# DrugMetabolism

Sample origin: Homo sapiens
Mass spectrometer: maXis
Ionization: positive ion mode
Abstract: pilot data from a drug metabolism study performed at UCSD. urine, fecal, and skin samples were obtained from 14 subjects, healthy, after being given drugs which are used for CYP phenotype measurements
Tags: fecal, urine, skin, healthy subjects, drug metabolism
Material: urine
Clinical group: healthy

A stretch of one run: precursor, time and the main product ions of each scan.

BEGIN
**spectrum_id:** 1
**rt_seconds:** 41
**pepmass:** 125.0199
m/z 79.014 intensiteit 110
m/z 97.025 intensiteit 123
m/z 107.068 intensiteit 23
m/z 125.020 intensiteit 999
END

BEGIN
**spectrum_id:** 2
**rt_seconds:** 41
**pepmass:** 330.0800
m/z 136.036 intensiteit 142
m/z 137.045 intensiteit 49
m/z 149.058 intensiteit 999
m/z 151.056 intensiteit 52
m/z 154.049 intensiteit 818
m/z 155.052 intensiteit 78
m/z 167.101 intensiteit 72
m/z 178.983 intensiteit 60
m/z 209.036 intensiteit 47
m/z 230.935 intensiteit 47
m/z 241.061 intensiteit 60
m/z 242.042 intensiteit 72
m/z 252.927 intensiteit 52
m/z 258.906 intensiteit 52
m/z 271.037 intensiteit 41
m/z 276.040 intensiteit 67
m/z 282.980 intensiteit 47
m/z 292.119 intensiteit 52
m/z 310.960 intensiteit 54
m/z 311.056 intensiteit 52
m/z 328.174 intensiteit 60
END

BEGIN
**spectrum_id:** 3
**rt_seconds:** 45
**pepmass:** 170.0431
m/z 94.026 intensiteit 323
m/z 95.008 intensiteit 999
m/z 96.035 intensiteit 61
m/z 124.037 intensiteit 910
m/z 125.039 intensiteit 42
m/z 128.070 intensiteit 75
m/z 152.034 intensiteit 498
m/z 152.076 intensiteit 54
m/z 152.957 intensiteit 44
m/z 164.991 intensiteit 77
m/z 170.041 intensiteit 917
END

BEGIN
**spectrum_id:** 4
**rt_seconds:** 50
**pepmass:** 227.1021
m/z 84.038 intensiteit 126
m/z 85.026 intensiteit 142
m/z 116.067 intensiteit 999
m/z 145.099 intensiteit 109
m/z 157.978 intensiteit 87
m/z 163.941 intensiteit 115
m/z 164.019 intensiteit 175
m/z 170.998 intensiteit 153
m/z 180.951 intensiteit 136
m/z 181.089 intensiteit 169
m/z 181.947 intensiteit 104
m/z 186.955 intensiteit 87
m/z 198.952 intensiteit 109
m/z 203.099 intensiteit 109
m/z 204.973 intensiteit 109
m/z 209.100 intensiteit 322
END

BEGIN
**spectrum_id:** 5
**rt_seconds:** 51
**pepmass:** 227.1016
m/z 109.097 intensiteit 80
m/z 116.068 intensiteit 551
m/z 153.049 intensiteit 61
m/z 166.958 intensiteit 64
m/z 168.071 intensiteit 51
m/z 181.098 intensiteit 122
m/z 181.938 intensiteit 58
m/z 184.962 intensiteit 58
m/z 208.020 intensiteit 77
m/z 209.087 intensiteit 128
m/z 209.113 intensiteit 150
m/z 227.105 intensiteit 999
END

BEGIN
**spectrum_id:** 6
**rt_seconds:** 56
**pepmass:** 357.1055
m/z 134.087 intensiteit 67
m/z 149.104 intensiteit 67
m/z 154.050 intensiteit 111
m/z 163.075 intensiteit 111
m/z 181.070 intensiteit 999
m/z 182.075 intensiteit 227
m/z 247.082 intensiteit 289
m/z 259.091 intensiteit 57
m/z 339.098 intensiteit 43
m/z 355.289 intensiteit 46
m/z 357.106 intensiteit 78
END

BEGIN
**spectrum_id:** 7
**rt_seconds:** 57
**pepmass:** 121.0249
m/z 92.043 intensiteit 31
m/z 96.988 intensiteit 13
m/z 111.044 intensiteit 22
m/z 121.025 intensiteit 999
END

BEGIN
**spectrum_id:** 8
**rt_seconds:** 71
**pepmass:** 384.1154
m/z 137.084 intensiteit 65
m/z 142.940 intensiteit 61
m/z 149.054 intensiteit 42
m/z 164.066 intensiteit 47
m/z 188.059 intensiteit 65
m/z 192.058 intensiteit 75
m/z 205.974 intensiteit 40
m/z 228.987 intensiteit 54
m/z 234.053 intensiteit 65
m/z 252.072 intensiteit 999
m/z 253.079 intensiteit 93
m/z 287.031 intensiteit 60
m/z 298.900 intensiteit 40
m/z 314.888 intensiteit 58
m/z 384.119 intensiteit 537
END

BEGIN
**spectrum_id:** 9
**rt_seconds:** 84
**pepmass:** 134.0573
m/z 106.061 intensiteit 22
m/z 134.057 intensiteit 999
END

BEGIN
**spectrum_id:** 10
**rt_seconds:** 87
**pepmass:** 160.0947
m/z 76.034 intensiteit 999
m/z 85.060 intensiteit 721
m/z 114.089 intensiteit 80
m/z 141.957 intensiteit 57
m/z 142.075 intensiteit 46
m/z 153.951 intensiteit 43
m/z 160.095 intensiteit 470
END

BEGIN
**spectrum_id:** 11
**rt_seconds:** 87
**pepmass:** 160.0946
m/z 76.036 intensiteit 439
m/z 78.038 intensiteit 81
m/z 85.059 intensiteit 999
m/z 100.072 intensiteit 78
m/z 114.087 intensiteit 111
m/z 118.082 intensiteit 91
m/z 128.947 intensiteit 138
m/z 129.946 intensiteit 64
m/z 135.936 intensiteit 54
m/z 147.962 intensiteit 84
m/z 160.091 intensiteit 226
END

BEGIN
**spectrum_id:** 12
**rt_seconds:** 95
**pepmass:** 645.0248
m/z 172.033 intensiteit 408
m/z 181.077 intensiteit 999
m/z 284.864 intensiteit 714
m/z 311.023 intensiteit 326
m/z 338.102 intensiteit 326
m/z 348.069 intensiteit 408
m/z 363.958 intensiteit 387
m/z 366.931 intensiteit 326
m/z 377.922 intensiteit 428
m/z 378.990 intensiteit 673
m/z 396.859 intensiteit 652
m/z 406.865 intensiteit 367
m/z 450.758 intensiteit 367
m/z 461.996 intensiteit 387
m/z 462.815 intensiteit 326
m/z 481.121 intensiteit 510
m/z 484.970 intensiteit 571
m/z 503.872 intensiteit 469
m/z 536.929 intensiteit 449
m/z 545.970 intensiteit 347
m/z 602.021 intensiteit 550
END

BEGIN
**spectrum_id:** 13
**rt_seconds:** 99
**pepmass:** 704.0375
m/z 172.047 intensiteit 82
m/z 217.882 intensiteit 51
m/z 312.163 intensiteit 58
m/z 337.104 intensiteit 58
m/z 369.055 intensiteit 88
m/z 370.062 intensiteit 54
m/z 381.879 intensiteit 103
m/z 384.897 intensiteit 61
m/z 410.955 intensiteit 54
m/z 467.024 intensiteit 73
m/z 507.124 intensiteit 51
m/z 558.758 intensiteit 48
m/z 558.882 intensiteit 70
m/z 567.331 intensiteit 94
m/z 582.873 intensiteit 58
m/z 644.008 intensiteit 999
m/z 645.013 intensiteit 257
m/z 646.013 intensiteit 100
m/z 649.427 intensiteit 48
END

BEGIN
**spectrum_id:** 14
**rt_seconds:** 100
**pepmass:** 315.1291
m/z 105.032 intensiteit 123
m/z 120.037 intensiteit 75
m/z 142.929 intensiteit 53
m/z 149.057 intensiteit 999
m/z 150.065 intensiteit 152
m/z 158.914 intensiteit 67
m/z 158.965 intensiteit 48
m/z 166.008 intensiteit 67
m/z 195.064 intensiteit 69
m/z 214.976 intensiteit 101
m/z 230.887 intensiteit 53
m/z 270.944 intensiteit 56
m/z 285.105 intensiteit 48
m/z 292.995 intensiteit 43
m/z 297.220 intensiteit 67
m/z 313.269 intensiteit 53
END

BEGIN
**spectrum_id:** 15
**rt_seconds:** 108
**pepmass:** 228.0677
m/z 116.055 intensiteit 103
m/z 136.951 intensiteit 58
m/z 150.052 intensiteit 230
m/z 151.040 intensiteit 113
m/z 152.041 intensiteit 50
m/z 163.070 intensiteit 45
m/z 163.110 intensiteit 55
m/z 179.079 intensiteit 50
m/z 180.070 intensiteit 75
m/z 181.069 intensiteit 110
m/z 186.966 intensiteit 40
m/z 195.044 intensiteit 103
m/z 199.089 intensiteit 55
m/z 228.068 intensiteit 999
END

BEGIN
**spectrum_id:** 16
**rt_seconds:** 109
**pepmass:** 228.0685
m/z 86.092 intensiteit 42
m/z 116.067 intensiteit 53
m/z 121.059 intensiteit 35
m/z 134.942 intensiteit 44
m/z 136.076 intensiteit 33
m/z 150.049 intensiteit 51
m/z 160.985 intensiteit 40
m/z 178.030 intensiteit 38
m/z 181.949 intensiteit 51
m/z 186.955 intensiteit 166
m/z 188.984 intensiteit 36
m/z 195.060 intensiteit 33
m/z 195.941 intensiteit 31
m/z 198.075 intensiteit 53
m/z 199.082 intensiteit 36
m/z 214.066 intensiteit 42
m/z 217.020 intensiteit 40
m/z 228.068 intensiteit 999
END

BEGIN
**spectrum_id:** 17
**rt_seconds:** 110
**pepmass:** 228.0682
m/z 95.090 intensiteit 40
m/z 109.094 intensiteit 52
m/z 116.919 intensiteit 48
m/z 122.060 intensiteit 46
m/z 125.959 intensiteit 40
m/z 128.938 intensiteit 50
m/z 149.013 intensiteit 52
m/z 150.056 intensiteit 34
m/z 152.059 intensiteit 40
m/z 163.934 intensiteit 34
m/z 179.032 intensiteit 46
m/z 181.074 intensiteit 109
m/z 182.089 intensiteit 68
m/z 185.959 intensiteit 46
m/z 190.961 intensiteit 70
m/z 192.183 intensiteit 32
m/z 198.067 intensiteit 80
m/z 228.067 intensiteit 999
END

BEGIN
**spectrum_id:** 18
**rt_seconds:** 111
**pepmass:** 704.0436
m/z 446.912 intensiteit 47
m/z 448.725 intensiteit 51
m/z 557.001 intensiteit 43
m/z 603.926 intensiteit 55
m/z 640.981 intensiteit 49
m/z 643.933 intensiteit 118
m/z 644.012 intensiteit 999
m/z 645.015 intensiteit 165
m/z 648.000 intensiteit 49
END

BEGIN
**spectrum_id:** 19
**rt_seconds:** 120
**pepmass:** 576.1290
m/z 180.067 intensiteit 67
m/z 192.032 intensiteit 73
m/z 218.015 intensiteit 54
m/z 236.022 intensiteit 166
m/z 254.031 intensiteit 120
m/z 327.101 intensiteit 45
m/z 397.071 intensiteit 455
m/z 415.080 intensiteit 999
m/z 416.085 intensiteit 140
END

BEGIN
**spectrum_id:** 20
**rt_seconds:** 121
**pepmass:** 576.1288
m/z 174.021 intensiteit 42
m/z 180.064 intensiteit 91
m/z 192.032 intensiteit 66
m/z 218.011 intensiteit 83
m/z 236.023 intensiteit 81
m/z 254.033 intensiteit 151
m/z 327.106 intensiteit 56
m/z 345.108 intensiteit 41
m/z 371.090 intensiteit 52
m/z 397.070 intensiteit 357
m/z 398.071 intensiteit 93
m/z 415.081 intensiteit 999
m/z 416.085 intensiteit 133
END

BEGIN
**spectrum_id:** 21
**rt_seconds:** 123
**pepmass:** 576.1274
m/z 149.058 intensiteit 71
m/z 174.020 intensiteit 100
m/z 175.029 intensiteit 60
m/z 187.104 intensiteit 71
m/z 211.047 intensiteit 60
m/z 218.014 intensiteit 158
m/z 224.033 intensiteit 82
m/z 236.020 intensiteit 308
m/z 254.032 intensiteit 208
m/z 272.045 intensiteit 87
m/z 324.192 intensiteit 71
m/z 341.123 intensiteit 60
m/z 345.108 intensiteit 116
m/z 350.114 intensiteit 63
m/z 372.107 intensiteit 71
m/z 374.698 intensiteit 60
m/z 394.057 intensiteit 66
m/z 397.072 intensiteit 436
m/z 398.070 intensiteit 145
m/z 398.132 intensiteit 63
m/z 401.062 intensiteit 60
m/z 415.080 intensiteit 999
m/z 415.128 intensiteit 95
m/z 416.083 intensiteit 89
m/z 416.116 intensiteit 71
m/z 439.108 intensiteit 60
m/z 517.207 intensiteit 68
m/z 548.073 intensiteit 60
END

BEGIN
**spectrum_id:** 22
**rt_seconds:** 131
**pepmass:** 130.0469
m/z 84.040 intensiteit 541
m/z 130.047 intensiteit 999
END

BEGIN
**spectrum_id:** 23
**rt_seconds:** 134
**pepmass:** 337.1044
m/z 131.042 intensiteit 16
m/z 141.018 intensiteit 20
m/z 159.024 intensiteit 14
m/z 162.053 intensiteit 330
m/z 188.049 intensiteit 20
m/z 197.083 intensiteit 20
m/z 222.939 intensiteit 13
m/z 274.916 intensiteit 17
m/z 294.913 intensiteit 15
m/z 308.049 intensiteit 20
m/z 337.105 intensiteit 999
END

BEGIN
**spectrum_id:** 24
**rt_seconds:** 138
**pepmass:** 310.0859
m/z 85.023 intensiteit 41
m/z 130.047 intensiteit 267
m/z 131.049 intensiteit 44
m/z 149.056 intensiteit 49
m/z 181.041 intensiteit 999
m/z 262.990 intensiteit 88
m/z 280.999 intensiteit 79
m/z 310.087 intensiteit 113
END

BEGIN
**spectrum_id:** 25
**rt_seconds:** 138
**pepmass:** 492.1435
m/z 135.051 intensiteit 35
m/z 163.076 intensiteit 34
m/z 182.059 intensiteit 206
m/z 183.071 intensiteit 30
m/z 218.083 intensiteit 27
m/z 233.993 intensiteit 46
m/z 254.096 intensiteit 35
m/z 264.040 intensiteit 24
m/z 285.139 intensiteit 29
m/z 297.130 intensiteit 31
m/z 299.103 intensiteit 47
m/z 308.872 intensiteit 26
m/z 316.112 intensiteit 588
m/z 317.114 intensiteit 92
m/z 319.269 intensiteit 26
m/z 326.049 intensiteit 33
m/z 344.921 intensiteit 24
m/z 359.061 intensiteit 35
m/z 373.173 intensiteit 26
m/z 381.192 intensiteit 25
m/z 397.070 intensiteit 24
m/z 424.460 intensiteit 27
m/z 449.010 intensiteit 26
m/z 450.159 intensiteit 34
m/z 469.014 intensiteit 30
m/z 469.471 intensiteit 26
m/z 477.204 intensiteit 32
m/z 492.143 intensiteit 999
END

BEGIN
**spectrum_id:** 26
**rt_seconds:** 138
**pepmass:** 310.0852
m/z 121.059 intensiteit 57
m/z 130.046 intensiteit 297
m/z 131.081 intensiteit 66
m/z 135.034 intensiteit 43
m/z 149.057 intensiteit 64
m/z 161.078 intensiteit 59
m/z 166.022 intensiteit 139
m/z 180.032 intensiteit 43
m/z 181.041 intensiteit 999
m/z 182.041 intensiteit 102
m/z 193.055 intensiteit 45
m/z 198.020 intensiteit 77
m/z 199.005 intensiteit 59
m/z 202.057 intensiteit 43
m/z 215.993 intensiteit 59
m/z 235.111 intensiteit 50
m/z 243.069 intensiteit 52
m/z 244.974 intensiteit 123
m/z 251.090 intensiteit 45
m/z 262.988 intensiteit 45
m/z 265.092 intensiteit 61
m/z 280.997 intensiteit 102
m/z 288.091 intensiteit 52
m/z 295.993 intensiteit 57
m/z 299.014 intensiteit 82
m/z 307.157 intensiteit 41
m/z 310.086 intensiteit 116
END

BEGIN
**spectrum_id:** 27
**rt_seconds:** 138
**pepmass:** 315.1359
m/z 127.047 intensiteit 55
m/z 147.098 intensiteit 71
m/z 149.057 intensiteit 999
m/z 150.059 intensiteit 161
m/z 157.079 intensiteit 62
m/z 178.941 intensiteit 49
m/z 188.075 intensiteit 44
m/z 218.937 intensiteit 44
m/z 246.110 intensiteit 66
m/z 256.993 intensiteit 46
m/z 281.001 intensiteit 42
m/z 313.217 intensiteit 42
m/z 315.137 intensiteit 57
END

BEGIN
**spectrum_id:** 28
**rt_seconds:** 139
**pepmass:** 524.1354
m/z 120.079 intensiteit 45
m/z 137.079 intensiteit 47
m/z 150.089 intensiteit 62
m/z 153.117 intensiteit 52
m/z 160.006 intensiteit 42
m/z 168.101 intensiteit 78
m/z 181.008 intensiteit 78
m/z 182.064 intensiteit 79
m/z 193.032 intensiteit 55
m/z 197.038 intensiteit 44
m/z 244.976 intensiteit 47
m/z 259.089 intensiteit 47
m/z 267.133 intensiteit 52
m/z 282.135 intensiteit 47
m/z 284.139 intensiteit 55
m/z 303.095 intensiteit 44
m/z 313.133 intensiteit 76
m/z 346.121 intensiteit 524
m/z 347.126 intensiteit 58
m/z 348.103 intensiteit 376
m/z 349.101 intensiteit 102
m/z 351.091 intensiteit 52
m/z 377.674 intensiteit 53
m/z 417.025 intensiteit 50
m/z 424.976 intensiteit 44
m/z 441.489 intensiteit 47
m/z 522.150 intensiteit 831
m/z 524.136 intensiteit 999
END

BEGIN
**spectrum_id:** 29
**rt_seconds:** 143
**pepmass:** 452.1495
m/z 125.082 intensiteit 38
m/z 149.076 intensiteit 36
m/z 152.088 intensiteit 287
m/z 153.094 intensiteit 49
m/z 154.092 intensiteit 44
m/z 164.086 intensiteit 38
m/z 165.100 intensiteit 52
m/z 203.113 intensiteit 38
m/z 229.126 intensiteit 44
m/z 270.150 intensiteit 36
m/z 271.034 intensiteit 50
m/z 272.884 intensiteit 55
m/z 272.985 intensiteit 36
m/z 281.152 intensiteit 39
m/z 285.141 intensiteit 606
m/z 286.146 intensiteit 111
m/z 297.146 intensiteit 47
m/z 299.160 intensiteit 114
m/z 300.163 intensiteit 662
m/z 301.157 intensiteit 141
m/z 331.131 intensiteit 282
m/z 332.128 intensiteit 85
m/z 363.275 intensiteit 50
m/z 382.069 intensiteit 49
m/z 390.141 intensiteit 49
m/z 393.175 intensiteit 39
m/z 449.073 intensiteit 39
m/z 452.152 intensiteit 999
END

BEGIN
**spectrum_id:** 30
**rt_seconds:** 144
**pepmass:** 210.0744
m/z 105.029 intensiteit 82
m/z 126.046 intensiteit 53
m/z 135.040 intensiteit 999
m/z 135.122 intensiteit 53
m/z 136.043 intensiteit 70
m/z 136.992 intensiteit 41
m/z 140.956 intensiteit 65
m/z 142.051 intensiteit 58
m/z 144.052 intensiteit 60
m/z 146.056 intensiteit 48
m/z 163.120 intensiteit 75
m/z 165.123 intensiteit 58
m/z 168.037 intensiteit 58
m/z 175.087 intensiteit 58
m/z 177.053 intensiteit 205
m/z 181.131 intensiteit 111
m/z 191.071 intensiteit 46
m/z 192.066 intensiteit 51
m/z 193.035 intensiteit 55
m/z 207.014 intensiteit 55
END
